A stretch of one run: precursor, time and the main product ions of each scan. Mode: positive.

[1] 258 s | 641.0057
strong (>30%): 602.0178 540.0161
medium (5-30%): 262.0714 470.1160 328.0608 579.1649 507.1178 631.7699 462.2561 639.3887

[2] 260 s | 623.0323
strong (>30%): 540.0060 623.0314 621.3453 477.9884 558.0173
medium (5-30%): 393.9697 475.9947 455.9869 415.9717 413.9778

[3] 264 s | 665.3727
strong (>30%): 665.3765 622.0308
medium (5-30%): 321.2428 218.1190 233.1266 544.1385 201.0898 637.1852 392.2134 204.0187

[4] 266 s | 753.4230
strong (>30%): 753.4214
medium (5-30%): 749.4790 401.0191 602.0035 479.1100 258.9786
weak (<5%): 429.0963 136.9194 546.7445 326.9859

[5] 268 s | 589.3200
strong (>30%): 589.3207
medium (5-30%): 558.0211 348.1051 488.2584 211.1462 121.0731 120.0005 399.1780 151.0401 153.0678

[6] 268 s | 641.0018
strong (>30%): 602.0206
medium (5-30%): 213.1517 411.0938 340.1367 352.9760 149.0950 540.0140 234.0790 181.0469 637.9833

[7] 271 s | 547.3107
strong (>30%): 547.3076
medium (5-30%): 164.0867 128.9541 474.0128 338.9777 259.1068 367.1307 435.2346 198.1031 256.1335

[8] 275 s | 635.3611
strong (>30%): 635.3633
medium (5-30%): 244.1593 203.0179 362.1380 501.1626 633.3221 175.1089 125.9124 201.0116 231.1073

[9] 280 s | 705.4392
strong (>30%): 705.4365 644.0114
medium (5-30%): 302.1157 645.0145 680.3288 203.1298 199.1342 462.8540 362.9395 531.0527

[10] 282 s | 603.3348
strong (>30%): 603.3350
weak (<5%): 227.0629 337.2089 302.0829 393.1254 151.0388 242.2141 266.1600 340.1149 166.1330

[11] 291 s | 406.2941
strong (>30%): 110.0590 406.2988
medium (5-30%): 125.0917 356.0998 168.0642 249.1219 242.2116 112.0662 263.0778 175.1189

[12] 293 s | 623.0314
strong (>30%): 540.0055 623.0316 477.9901 558.0178
medium (5-30%): 393.9703 475.9937 455.9875 413.9765 331.9532 415.9730

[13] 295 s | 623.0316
strong (>30%): 540.0057 623.0320 477.9897
medium (5-30%): 558.0164 475.9926 393.9702 455.9875 413.9764 415.9720 541.0085

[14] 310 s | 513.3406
strong (>30%): 513.3433 171.1371
medium (5-30%): 169.0738 172.1422 323.2624
weak (<5%): 120.0652 112.0366 279.0783 132.9871 245.0615

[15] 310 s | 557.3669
strong (>30%): 557.3649
medium (5-30%): 171.1372
weak (<5%): 172.1422 142.9335 555.3512 239.0542 164.9152 189.0725 123.1190 415.9695

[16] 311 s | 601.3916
strong (>30%): 601.3909
medium (5-30%): 171.1366
weak (<5%): 172.1417 323.2620 599.3804 492.1945 173.1442 278.1783 273.0218 227.0215

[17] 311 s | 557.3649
strong (>30%): 557.3662
medium (5-30%): 171.1366
weak (<5%): 323.2587 142.9371 177.1294 110.0600 169.0753 406.4602 245.1316 121.0606

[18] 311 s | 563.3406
strong (>30%): 563.3419 323.2585
medium (5-30%): 324.2605 107.0855 343.1004 169.0726 133.0826 275.0545 99.0853 105.0689

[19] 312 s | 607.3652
strong (>30%): 607.3658 323.2581
medium (5-30%): 324.2615
weak (<5%): 121.1026 109.1025 149.1047 96.0469 139.1125 153.1239 177.1115

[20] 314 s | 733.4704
strong (>30%): 733.4704
medium (5-30%): 323.2567 171.1393
weak (<5%): 324.2621 731.4556 625.1772 453.0652 284.8836 113.1054 134.9961

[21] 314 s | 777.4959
strong (>30%): 777.4977
medium (5-30%): 323.2571
weak (<5%): 324.2610 325.2700 177.1125 171.1364 775.4075 616.2071 279.2268 474.9968

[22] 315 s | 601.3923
strong (>30%): 601.3906
medium (5-30%): 323.2531 599.3830
weak (<5%): 599.3229 265.2511 227.9874 452.7356 341.1019 535.0931 303.1358

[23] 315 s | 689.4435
strong (>30%): 689.4429
medium (5-30%): 323.2546
weak (<5%): 687.4260 375.1974 686.4248 279.2318 379.2799 133.0861 325.2584 324.2663

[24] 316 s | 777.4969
strong (>30%): 777.4947
medium (5-30%): 323.2564
weak (<5%): 324.2591 775.4730 325.2744 463.2374 279.2305 651.0683 149.0982 773.4678

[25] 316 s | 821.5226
strong (>30%): 821.5225
medium (5-30%): 323.2575
weak (<5%): 324.2588 325.2603 819.5005 198.1184 274.8926 177.1138 343.9833 376.0922

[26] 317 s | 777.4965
strong (>30%): 777.4962
medium (5-30%): 323.2594
weak (<5%): 324.2632 775.4756 123.1183 440.2850 381.0357 773.4709 775.2640 105.0710

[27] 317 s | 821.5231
strong (>30%): 821.5231
medium (5-30%): 323.2554
weak (<5%): 324.2603 292.8954 819.5042 142.9353 180.0930 664.3354 425.1981 135.0841

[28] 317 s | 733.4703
strong (>30%): 733.4707
medium (5-30%): 323.2616 731.4624
weak (<5%): 324.2584 259.0840 142.9394 213.0751 162.0478 214.1027 267.1598

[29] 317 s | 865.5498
strong (>30%): 865.5472
medium (5-30%): 323.2567
weak (<5%): 324.2623 863.5646 218.0841 768.3688 175.0953 555.6213 449.1614 323.1526

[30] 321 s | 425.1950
strong (>30%): 142.9393
medium (5-30%): 109.1018 303.0962 147.0963 364.0132 129.0665 255.1058 423.2656 288.9280 395.2108

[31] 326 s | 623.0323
strong (>30%): 540.0057 623.0313 477.9900 558.0153
medium (5-30%): 475.9925 393.9713 455.9855 413.9776 415.9720 331.9528

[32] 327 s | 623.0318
strong (>30%): 540.0057 623.0329 477.9886 558.0168
medium (5-30%): 393.9710 475.9948 455.9868 413.9756 331.9523 415.9718

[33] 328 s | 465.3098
strong (>30%): 169.0759
medium (5-30%): 465.3130 185.1508 170.0788
weak (<5%): 391.1460 115.0583 190.9678 186.1533 179.0222 142.9366

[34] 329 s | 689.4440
strong (>30%): 689.4455 687.4301
medium (5-30%): 323.2584 183.1695 276.0033 602.0226 107.0492 164.9266 327.1607 324.2605

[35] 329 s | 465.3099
strong (>30%): 169.0751 465.3111
medium (5-30%): 170.0745 248.1025 142.9398 373.2518
weak (<5%): 219.0169 206.9980 382.8249 130.0653

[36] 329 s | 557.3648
strong (>30%): 557.3641 185.1530
medium (5-30%): 555.3547 186.1576 419.2373 169.0780 261.0721 269.0384 461.2767 208.1076

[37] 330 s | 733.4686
strong (>30%): 733.4669
medium (5-30%): 731.4518 323.2572 613.4748
weak (<5%): 324.2599 325.2687 309.2853 117.0900 195.0358 453.9053

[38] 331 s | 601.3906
strong (>30%): 601.3913 599.3717
medium (5-30%): 185.1526 323.2554 354.9998 239.0921 355.2062 583.3747 277.1858 481.3307

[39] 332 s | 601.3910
strong (>30%): 601.3939
medium (5-30%): 599.3655 323.2641 343.1353
weak (<5%): 135.0816 133.0858 225.0560 140.0472 234.1287 299.0412

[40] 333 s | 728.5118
strong (>30%): 323.2589
medium (5-30%): 324.2581 601.0317 171.0701 585.3024 133.9889 321.2501 295.2344
weak (<5%): 321.0193 191.1417

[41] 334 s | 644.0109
strong (>30%): 644.0118 622.0424 196.1113 602.0174 459.1590 179.0732 331.1796 610.2320 540.0126 147.0464

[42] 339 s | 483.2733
strong (>30%): 311.2605
medium (5-30%): 98.9832 312.2603 155.0089 109.1027 237.2243 219.2139 164.9166 177.1372 192.1073

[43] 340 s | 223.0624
strong (>30%): 208.0367 207.0320 162.0566 149.0500 124.0855 221.0803 176.1068 177.1330 211.0108 137.9709

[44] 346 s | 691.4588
strong (>30%): 691.4629
medium (5-30%): 689.4602 357.1490 358.1393 359.1484 138.0864 457.2394 540.0156 356.1364 541.2520

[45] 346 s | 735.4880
strong (>30%): 735.4905
medium (5-30%): 733.4800 323.2641 142.9384 279.2378 732.5029 323.0685 340.2495 133.0841 649.9811

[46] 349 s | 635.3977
strong (>30%): 635.3961
weak (<5%): 211.1884 357.1616 139.1176 439.2318 529.1109 200.1727 211.1404 200.0711 501.0214

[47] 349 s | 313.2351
strong (>30%): 187.1115 313.2353
medium (5-30%): 199.1094 188.1152 213.1255 269.1905 171.0808 147.0791 131.0838 209.1347

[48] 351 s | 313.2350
strong (>30%): 313.2364
medium (5-30%): 187.1117 226.9926 145.0618 213.1217 225.0425 190.9653 151.1134 191.1059 237.0289

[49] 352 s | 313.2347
strong (>30%): 313.2349
medium (5-30%): 225.0439 131.0811 273.0658 213.1327 179.1414 257.2698 207.0170 228.9824 187.1183

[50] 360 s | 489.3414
strong (>30%): 489.3356
medium (5-30%): 301.2329 137.0586 276.0319 299.0583 198.0294 299.9440 231.0921
weak (<5%): 171.0187 270.2002

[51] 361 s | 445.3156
strong (>30%): 445.3119
medium (5-30%): 147.0896 419.1704 240.9027 443.2410 307.1375 437.9784 437.1862 121.1009 182.0779

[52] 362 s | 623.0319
strong (>30%): 540.0057 623.0315 477.9896 558.0166
medium (5-30%): 393.9713 475.9929 455.9861 415.9720 331.9529 413.9772

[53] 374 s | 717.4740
strong (>30%): 717.4724
weak (<5%): 307.2657 295.2062 155.0097 155.1197 306.2407 714.4777 504.0126 235.1394 282.2787

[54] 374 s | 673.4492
strong (>30%): 673.4485
medium (5-30%): 307.2661
weak (<5%): 351.1914 671.4205 309.2708 496.1309 257.0479 278.2192 515.2650 241.1178

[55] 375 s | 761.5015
strong (>30%): 761.4970
medium (5-30%): 759.4799 758.4608 719.2719 599.2280 700.3605 185.1166 140.0685 747.0425 168.0619

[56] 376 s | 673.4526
strong (>30%): 673.4531
medium (5-30%): 671.4393 109.1027 119.0841 670.4140 271.1990 377.1503 671.3875 493.1818 491.2490

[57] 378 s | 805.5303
strong (>30%): 805.5279
medium (5-30%): 307.2578
weak (<5%): 226.1258 803.5002 351.2016 267.0933 681.3456 801.5212 140.0681 175.0965

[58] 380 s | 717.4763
strong (>30%): 717.4761
medium (5-30%): 714.4510
weak (<5%): 715.4420 133.0890 307.2568 299.1907 311.2625 323.2540 194.9973 385.0533

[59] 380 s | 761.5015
strong (>30%): 761.4979
medium (5-30%): 307.2633
weak (<5%): 308.2591 461.2171 757.4713 721.4424 137.1297 453.2817 156.0782 245.2200

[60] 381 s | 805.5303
strong (>30%): 805.5238
medium (5-30%): 307.2626
weak (<5%): 365.2247 178.1301 318.1662 176.0638 389.1901 148.1127 147.1136 308.2621

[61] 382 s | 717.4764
strong (>30%): 717.4726
weak (<5%): 307.2579 308.2683 110.0606 146.1010 245.2327 715.4718 393.2035 299.1946 659.4351

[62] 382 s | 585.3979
strong (>30%): 585.3979
medium (5-30%): 558.0211 307.2632 205.1897 278.2246 482.2508 211.1383 269.0185 133.1003 228.9761

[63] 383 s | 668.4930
strong (>30%): 307.2623
medium (5-30%): 308.2736 622.0248 245.2201 623.0334 309.2711 189.1238 540.0130 155.1491 133.0827

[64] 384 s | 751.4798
strong (>30%): 751.4809
medium (5-30%): 227.2014
weak (<5%): 229.1443 257.0118 715.4673 202.0893 276.9091 336.1078 228.2006 423.2221

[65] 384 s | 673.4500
strong (>30%): 673.4509 671.4283
medium (5-30%): 307.2679 385.1780 361.1895 149.1265 227.2100 658.3580 203.1783 371.1756

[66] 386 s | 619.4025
strong (>30%): 619.4029 540.0079
medium (5-30%): 477.9911 558.0166 455.9879 393.9709 475.9950 413.9776 415.9730 331.9521

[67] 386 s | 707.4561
strong (>30%): 707.4522
medium (5-30%): 385.1672 365.2116 323.2603 301.0586 645.2990 177.1101 313.2534 411.0844 186.9998

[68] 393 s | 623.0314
strong (>30%): 540.0066 623.0336 477.9888 558.0175
medium (5-30%): 475.9945 393.9700 455.9863 413.9764 415.9714 331.9549

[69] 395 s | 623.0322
strong (>30%): 540.0077 623.0309 477.9880 558.0170
medium (5-30%): 393.9706 455.9875 475.9915 331.9555 413.9756 415.9719

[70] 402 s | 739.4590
strong (>30%): 739.4562
medium (5-30%): 737.4968 325.2749
weak (<5%): 226.0223 326.2736 173.1325 142.9511 329.2002 205.1873 335.1589

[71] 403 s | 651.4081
strong (>30%): 651.4042 649.4475
weak (<5%): 325.2776 323.2651 529.2177 124.0771 303.2281 367.2964 125.0950 162.1361

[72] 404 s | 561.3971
strong (>30%): 561.3951
weak (<5%): 303.2275 195.1062 304.2388 340.2993 156.0414 205.1981 264.1594 338.0929 305.3153

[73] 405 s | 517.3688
strong (>30%): 517.3718
weak (<5%): 325.2740 176.0622 105.0700 142.9377 217.0611 149.1305 230.1113 123.1243 381.2251

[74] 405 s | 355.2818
strong (>30%): 355.2803
medium (5-30%): 339.3374 294.1288 150.0637 172.0236 135.0975 353.2720 213.1588 353.1967 240.9103

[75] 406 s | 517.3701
strong (>30%): 517.3687
medium (5-30%): 158.0922
weak (<5%): 333.1920 245.2305 201.1112 187.1178 344.9490 215.0599 514.4072 159.0799

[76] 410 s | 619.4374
strong (>30%): 540.0046 619.4355 477.9884 558.0153
medium (5-30%): 455.9847 393.9713 475.9924 413.9768 415.9722 541.0063

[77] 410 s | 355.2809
strong (>30%): 355.2803
medium (5-30%): 338.3319 339.3403 337.2063 100.0766 187.1037 155.1456 338.3581 172.0837 303.0136

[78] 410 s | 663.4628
strong (>30%): 663.4662
medium (5-30%): 622.0297 661.5061 335.2903
weak (<5%): 291.1852 321.2374 661.4869 213.0041 354.9732 661.4130

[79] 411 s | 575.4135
strong (>30%): 575.4144
weak (<5%): 573.4401 135.0274 251.1934 142.1158 274.8711 135.0961 310.0651 177.1005 228.9019

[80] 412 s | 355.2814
strong (>30%): 355.2817
medium (5-30%): 123.1171 148.0863 104.0720 188.1580 196.0213 248.1355 113.0821 338.3436 236.1427

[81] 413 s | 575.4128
strong (>30%): 575.4152
medium (5-30%): 573.4402
weak (<5%): 135.0732 425.2225 205.0076 535.9894 194.0736 379.2177 226.9427 392.3111

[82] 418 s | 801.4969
strong (>30%): 801.4937
medium (5-30%): 255.2299
weak (<5%): 321.2404 393.2077 215.1283 303.2224 401.1353 120.0452 601.0860 203.1325

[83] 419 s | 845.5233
strong (>30%): 845.5231
medium (5-30%): 297.0723 843.5400 321.2574 322.2460
weak (<5%): 371.2122 189.0979 396.1895 826.0629 335.1805

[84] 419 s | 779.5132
strong (>30%): 779.5121 321.2408
medium (5-30%): 303.2336 347.2576 256.2364 322.2408 133.0871 179.1433 251.1699
weak (<5%): 249.1289

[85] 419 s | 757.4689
strong (>30%): 757.4718
medium (5-30%): 255.2293
weak (<5%): 322.2423 177.1119 321.2391 133.0857 105.0355 323.2475 755.5023 257.2201

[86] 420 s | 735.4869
strong (>30%): 735.4858 321.2440
medium (5-30%): 303.2281 322.2450
weak (<5%): 133.0857 347.2568 257.2324 265.1814 256.2329 255.2345

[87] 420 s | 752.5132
strong (>30%): 321.2420 322.2461
medium (5-30%): 347.2637 752.5171 303.2279 365.2669 165.1236 251.1633 133.0840
weak (<5%): 409.2942

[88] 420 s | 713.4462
strong (>30%): 713.4445
medium (5-30%): 255.2316
weak (<5%): 256.2295 322.2448 323.2387 111.0424 164.1148 420.2243 315.0410 111.0738

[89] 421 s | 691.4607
strong (>30%): 691.4592
medium (5-30%): 321.2408 303.2306
weak (<5%): 322.2464 255.2306 193.1600 177.1207 135.1200 256.2371 304.2396

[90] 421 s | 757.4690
strong (>30%): 757.4739
medium (5-30%): 755.4926 113.0565 215.1271 231.1436 471.2873 167.0843 329.2398 250.0482 299.0572

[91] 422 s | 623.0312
strong (>30%): 540.0046 623.0314 477.9885
medium (5-30%): 558.0165 393.9710 475.9922 455.9865 413.9767 415.9706 321.2436

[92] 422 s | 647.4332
strong (>30%): 647.4329 321.2426
weak (<5%): 193.1615 322.2459 255.2396 257.2379 303.2286 121.1027 277.2127 205.1581

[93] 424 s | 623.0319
strong (>30%): 540.0061 623.0328 477.9897 558.0164
medium (5-30%): 393.9708 475.9953 455.9891 413.9764 415.9711 331.9521

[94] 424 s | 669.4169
strong (>30%): 622.0293 669.4263
medium (5-30%): 133.0854 623.0309 667.4462 244.1044 277.1007 189.0188 571.2682 539.9987

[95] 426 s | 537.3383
strong (>30%): 537.3382
medium (5-30%): 497.2770 243.1183 535.3466
weak (<5%): 195.1024 127.0366 255.2293 479.3410 495.3244 366.0523

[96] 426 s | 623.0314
strong (>30%): 540.0060 623.0332 477.9891 558.0167
medium (5-30%): 475.9926 393.9692 455.9859 415.9730 413.9767 541.0090

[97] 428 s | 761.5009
strong (>30%): 761.5018
weak (<5%): 282.2486 281.2425 217.0381 168.0681 214.0625 283.2628 478.3674 242.8509 286.0103

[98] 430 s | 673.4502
strong (>30%): 673.4468
weak (<5%): 283.2531 282.2514 281.2419 121.0647 139.0784 171.0686 140.0696 434.2593 164.0293

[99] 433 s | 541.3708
strong (>30%): 541.3717
weak (<5%): 283.2695 235.0547 278.0115 285.1740 417.2441 195.0965 363.1728 187.0264 191.1371

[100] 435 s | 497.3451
strong (>30%): 497.3432
medium (5-30%): 220.1434 454.1443 448.3275
weak (<5%): 146.0674 298.0728 415.2102 145.1046 166.1053 219.1042

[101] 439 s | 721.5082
strong (>30%): 721.5087
medium (5-30%): 411.3592 412.3680 177.1172 307.2599 403.2604 153.1280 661.4392 164.0312 132.1081

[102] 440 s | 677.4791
strong (>30%): 677.4824
medium (5-30%): 307.2635 185.1140 207.0276
weak (<5%): 675.4600 608.3857 437.2775 197.1059 353.2715 560.3182

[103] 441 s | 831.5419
strong (>30%): 831.5425
medium (5-30%): 308.2680 309.2791 590.3714 201.1518
weak (<5%): 242.8483 751.5116 456.2362 116.0644 307.2729

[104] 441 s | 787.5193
strong (>30%): 787.5182
weak (<5%): 184.0690 307.2647 415.2753 308.2717 416.2772 351.2908 427.2402 540.3576 180.0467

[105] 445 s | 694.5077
strong (>30%): 307.2615
medium (5-30%): 308.2617 691.5045 692.4958 121.0988
weak (<5%): 133.0849 177.1149 244.0371 184.0674 120.9628

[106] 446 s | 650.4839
strong (>30%): 307.2624
medium (5-30%): 647.4680 308.2629 648.4794 177.1054 309.2632 150.1044
weak (<5%): 319.2229 234.0534 435.2223

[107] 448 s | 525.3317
strong (>30%): 523.3599 283.2625
medium (5-30%): 525.3293 377.2118
weak (<5%): 284.2663 110.0517 175.0946 263.0915 217.1079 139.1134

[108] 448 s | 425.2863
strong (>30%): 425.2869
weak (<5%): 281.2614 200.9696 173.1152 245.0737 269.1472 213.0557 353.1941 155.0318 186.0558

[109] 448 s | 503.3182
strong (>30%): 283.2641
medium (5-30%): 503.3170 307.2604 284.2655 333.1930 285.2695
weak (<5%): 177.1143 501.3568 377.2079 151.1420

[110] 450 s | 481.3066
strong (>30%): 283.2630 479.3324 481.3111
medium (5-30%): 284.2636 109.1016
weak (<5%): 227.1202 150.0977 289.1629 285.2629 181.0713

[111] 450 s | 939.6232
strong (>30%): 939.6210
medium (5-30%): 283.2605 284.2672 177.1103
weak (<5%): 179.8726 133.0860 137.0488 309.2746 264.2451 503.1531

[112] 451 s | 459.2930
strong (>30%): 283.2674 379.3104
medium (5-30%): 284.2713 457.3495 459.2929 183.1037 416.0285 276.1646 333.1800 456.2773

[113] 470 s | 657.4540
strong (>30%): 657.4547
weak (<5%): 309.2769 310.2819 311.2880 283.2617 284.2651 237.0740 655.4753 375.1969 599.3118

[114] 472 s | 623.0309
strong (>30%): 540.0056 623.0311 477.9885
medium (5-30%): 393.9697 558.0150 475.9931 455.9868 413.9770 415.9714 541.0110

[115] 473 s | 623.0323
strong (>30%): 540.0063 623.0327 477.9879 558.0161
medium (5-30%): 475.9940 393.9684 455.9872 413.9767 331.9530 541.0089

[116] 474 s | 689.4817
strong (>30%): 689.4824
medium (5-30%): 549.4967 571.3880 550.4952 283.2589 297.2792
weak (<5%): 299.2831 687.3867 572.4114 169.0878

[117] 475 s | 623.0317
strong (>30%): 540.0061 623.0333 477.9890
medium (5-30%): 558.0197 475.9938 393.9706 413.9786 455.9886 415.9729 541.0045

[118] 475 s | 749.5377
strong (>30%): 749.5365
medium (5-30%): 309.2773 310.2810 187.0944 745.5175 95.0869 747.5103 381.3047 747.4343 746.5249

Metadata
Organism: Actinomycetes
Study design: Actinomycete strains were extracted with different solvents and profiled by LC-MS/MS to mine peptides and other novel compounds. The design compares extracts of several strains and extraction fractions.
Project: T ISH SEVEN STRAIN MODELLING
